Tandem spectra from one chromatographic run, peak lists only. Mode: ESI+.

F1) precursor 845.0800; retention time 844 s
        n        MZ rel. int.
        1   179.074        24
        2   250.134        17
        3   365.151        24
        4   712.429        16
        5   742.526        23
        6   771.639        24
        7   795.530        80
        8   827.406        21
        9   830.360        18
       10   830.853        16
       11   837.448        16
       12   845.079       999

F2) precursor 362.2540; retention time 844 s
        n        MZ rel. int.
        1   121.103       442
        2   129.087       365
        3   145.025       384
        4   153.037       384
        5   163.113       403
        6   166.171       461
        7   188.076       346
        8   191.132       519
        9   247.827       961
       10   251.090       365
       11   261.186       788
       12   277.095       423
       13   280.195       999
       14   295.222       346
       15   327.208       845
       16   345.170       730
       17   355.747       403

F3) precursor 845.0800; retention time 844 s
        n        MZ rel. int.
        1   359.134        12
        2   438.410        12
        3   474.230        13
        4   639.465        22
        5   663.081        18
        6   698.900        12
        7   752.996        25
        8   760.247        12
        9   771.571        14
       10   771.600        21
       11   797.510        14
       12   845.081       999

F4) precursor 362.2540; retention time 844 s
        n        MZ rel. int.
        1   133.091       234
        2   190.126       234
        3   207.110       273
        4   209.133       285
        5   222.191       506
        6   229.131       259
        7   244.187       246
        8   248.132       246
        9   280.208       246
       10   320.250       999
       11   345.155       298

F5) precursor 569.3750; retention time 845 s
        n        MZ rel. int.
        1   133.081       417
        2   133.086       705
        3   157.106       999
        4   174.092       323
        5   178.095       338
        6   233.130       307
        7   322.206       707
        8   371.228       277
        9   397.216       307
       10   458.698       292
       11   463.319       400
       12   513.368       277
       13   516.518       369
       14   551.426       353

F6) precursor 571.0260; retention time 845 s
        n        MZ rel. int.
        1    89.061       634
        2   107.075       634
        3   133.083       463
        4   134.091       634
        5   175.136       463
        6   221.140       512
        7   257.105       439
        8   328.221       999
        9   353.219       439
       10   371.221       487
       11   435.255       853

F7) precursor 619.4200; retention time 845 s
        n        MZ rel. int.
        1   139.146       675
        2   142.940       648
        3   193.123       675
        4   195.106       486
        5   224.148       567
        6   232.977       702
        7   289.097       675
        8   310.324       540
        9   447.204       702
       10   451.256       540
       11   453.234       999
       12   538.238       486
       13   560.333       675

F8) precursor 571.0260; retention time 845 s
        n        MZ rel. int.
        1   123.041       630
        2   133.080       391
        3   137.131       435
        4   194.151       652
        5   297.178       478
        6   352.153       478
        7   371.231       999
        8   431.484       521
        9   454.779       456
       10   522.138       543
       11   526.464       391
       12   526.679       456
       13   534.523       521

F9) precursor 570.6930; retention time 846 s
        n        MZ rel. int.
        1    74.092       594
        2   127.149       891
        3   133.083       513
        4   252.166       675
        5   283.171       513
        6   284.180       783
        7   309.191       567
        8   340.243       486
        9   372.231       513
       10   385.211       567
       11   426.748       891
       12   441.683       648
       13   445.070       999
       14   465.926       621
       15   481.251       621
       16   495.852       702
       17   498.252       513
       18   504.807       540
       19   529.437       567
       20   562.093       540

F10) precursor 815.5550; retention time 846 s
        n        MZ rel. int.
        1    78.038        35
        2   101.059        18
        3   111.111        26
        4   113.092        18
        5   157.109        30
        6   369.379        16
        7   371.220        15
        8   495.421        22
        9   571.965        32
       10   590.970        16
       11   635.392        23
       12   642.416        15
       13   695.588        22
       14   723.463        15
       15   769.500        19
       16   770.494        16
       17   774.391        22
       18   794.045        15
       19   815.563       999

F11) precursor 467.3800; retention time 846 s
        n        MZ rel. int.
        1    89.061       629
        2   109.110       903
        3   111.040       342
        4   133.083       999
        5   147.089       246
        6   178.151       287
        7   201.137       287
        8   237.154       465
        9   385.179       260
       10   425.204       287
       11   427.385       274

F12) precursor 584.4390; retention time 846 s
        n        MZ rel. int.
        1   177.109       724
        2   187.147       449
        3   218.195       449
        4   261.194       500
        5   273.142       674
        6   371.225       874
        7   472.244       574
        8   486.297       449
        9   500.860       500
       10   543.286       500
       11   543.325       999
       12   548.402       449
       13   566.538       674

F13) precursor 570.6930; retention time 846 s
        n        MZ rel. int.
        1   131.070       999
        2   134.090       530
        3   174.030       484
        4   175.145       515
        5   203.174       374
        6   288.269       437
        7   371.235       437
        8   372.226       624
        9   552.376       390

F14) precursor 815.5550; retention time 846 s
        n        MZ rel. int.
        1   233.187        37
        2   282.044        20
        3   341.215        20
        4   572.336        41
        5   629.467        24
        6   668.186        31
        7   723.485        20
        8   734.976        32
        9   766.493        24
       10   771.538        23
       11   787.499        23
       12   798.600        29
       13   815.557       999

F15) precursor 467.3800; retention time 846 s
        n        MZ rel. int.
        1    89.062       999
        2   283.167       611
        3   387.157       387
        4   395.327       510
        5   406.237       367
        6   449.231       367

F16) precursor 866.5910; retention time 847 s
        n        MZ rel. int.
        1   245.227       545
        2   303.157       666
        3   348.191       666
        4   390.271       575
        5   415.341       606
        6   433.266       636
        7   512.302       575
        8   513.797       636
        9   697.458       545
       10   710.323       545
       11   723.209       666
       12   782.955       817
       13   812.092       999
       14   850.835       545

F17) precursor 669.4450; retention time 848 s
        n        MZ rel. int.
        1   165.167       473
        2   238.163       321
        3   252.187       321
        4   280.088       321
        5   303.116       304
        6   384.123       389
        7   387.266       321
        8   623.365       304
        9   633.499       999
       10   633.527       658
       11   634.502       321

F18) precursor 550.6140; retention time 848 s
        n        MZ rel. int.
        1    79.050       945
        2   119.081       729
        3   145.064       567
        4   194.138       486
        5   209.161       702
        6   285.106       540
        7   296.256       999
        8   400.114       918
        9   421.276       486
       10   461.261       513
       11   534.358       540

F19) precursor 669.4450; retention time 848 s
        n        MZ rel. int.
        1    71.087        98
        2   175.134        73
        3   241.179        76
        4   266.179        69
        5   322.197        76
        6   441.229        76
        7   498.674        57
        8   529.124        63
        9   610.400        63
       10   633.537        66
       11   634.507        63
       12   634.540        98
       13   650.976        63
       14   657.356       110
       15   658.351        57
       16   669.452       999

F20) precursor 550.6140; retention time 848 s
        n        MZ rel. int.
        1   100.112       450
        2   223.193       724
        3   236.152       999
        4   298.348       500
        5   319.186       450
        6   335.294       524
        7   411.372       500
        8   495.191       824
        9   534.515       799

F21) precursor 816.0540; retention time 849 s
        n        MZ rel. int.
        1    71.049        46
        2    71.088        98
        3   117.062        46
        4   281.054       130
        5   401.276        52
        6   418.691        39
        7   467.390        43
        8   519.798        48
        9   533.389        87
       10   574.524        67
       11   616.045        48
       12   690.975        56
       13   724.496        41
       14   734.942        48
       15   816.056       999

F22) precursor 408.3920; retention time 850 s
        n        MZ rel. int.
        1   131.077        61
        2   251.128        55
        3   276.160        58
        4   315.294       205
        5   326.330       315
        6   326.346       999
        7   327.338        55
        8   327.357       266
        9   351.187        77
       10   368.312        55
       11   390.380       101
       12   393.126        58

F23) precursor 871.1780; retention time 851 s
        n        MZ rel. int.
        1   216.135        35
        2   267.275        43
        3   452.655        41
        4   531.394        43
        5   579.946        41
        6   599.499        70
        7   712.797        99
        8   825.442        54
        9   827.509        41
       10   849.413        41
       11   871.177       999

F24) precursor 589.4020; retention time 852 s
        n        MZ rel. int.
        1    89.060       600
        2   127.080       666
        3   248.198       666
        4   263.171       999
        5   490.369       666
        6   531.324       799
        7   541.311       932

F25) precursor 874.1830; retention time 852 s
        n        MZ rel. int.
        1   157.101       428
        2   221.078       734
        3   513.354       510
        4   705.521       367
        5   721.516       367
        6   731.748       367
        7   818.435       387
        8   827.601       428
        9   832.013       408
       10   832.966       999
       11   834.593       632
       12   837.806       448
       13   846.083       367
       14   856.654       387
       15   867.152       469

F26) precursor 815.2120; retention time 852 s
        n        MZ rel. int.
        1    84.089        71
        2   147.067        79
        3   207.028       220
        4   221.089       192
        5   269.699        76
        6   281.053       206
        7   281.071       102
        8   282.060       116
        9   283.054       212
       10   350.979       147
       11   354.786        59
       12   355.069       999
       13   355.079       364
       14   355.104       139
       15   356.075       147
       16   371.142        88
       17   383.366        59
       18   415.023        76
       19   415.039        59
       20   429.089       133
       21   503.114       116
       22   636.633       215

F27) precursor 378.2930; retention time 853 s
        n        MZ rel. int.
        1   123.935       578
        2   149.055       578
        3   203.176       710
        4   224.141       473
        5   254.142       552
        6   262.134       789
        7   294.246       526
        8   336.194       999
        9   361.208       578

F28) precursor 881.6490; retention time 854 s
        n        MZ rel. int.
        1   117.088        94
        2   263.229        57
        3   290.972        91
        4   329.209        51
        5   399.323        68
        6   415.807        51
        7   499.152        62
        8   552.515        68
        9   565.476        54
       10   626.537        68
       11   816.527       128
       12   881.656       999

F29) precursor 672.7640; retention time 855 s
        n        MZ rel. int.
        1   177.103       167
        2   177.110       352
        3   235.123       226
        4   311.287       248
        5   319.214       316
        6   365.207       305
        7   369.161       248
        8   471.301       305
        9   495.440       282
       10   606.440       372
       11   618.303       372
       12   656.308       203
       13   672.771       999

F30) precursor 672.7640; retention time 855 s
        n        MZ rel. int.
        1   115.079       540
        2   177.119       486
        3   185.128       756
        4   227.199       621
        5   312.243       675
        6   332.086       540
        7   359.939       486
        8   371.228       486
        9   455.358       486
       10   556.423       810
       11   580.181       999
       12   627.301       486
       13   627.427       486
       14   650.606       513
       15   651.412       594
       16   660.496       513

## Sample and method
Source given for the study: cover crops
Preparation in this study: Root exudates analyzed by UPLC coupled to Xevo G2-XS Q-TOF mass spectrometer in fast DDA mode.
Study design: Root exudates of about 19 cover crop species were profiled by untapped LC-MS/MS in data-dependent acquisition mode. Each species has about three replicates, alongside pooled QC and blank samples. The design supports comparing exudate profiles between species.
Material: root exudate
Study: CoverCrop RootExudates LCMS/MS DDA
Accession: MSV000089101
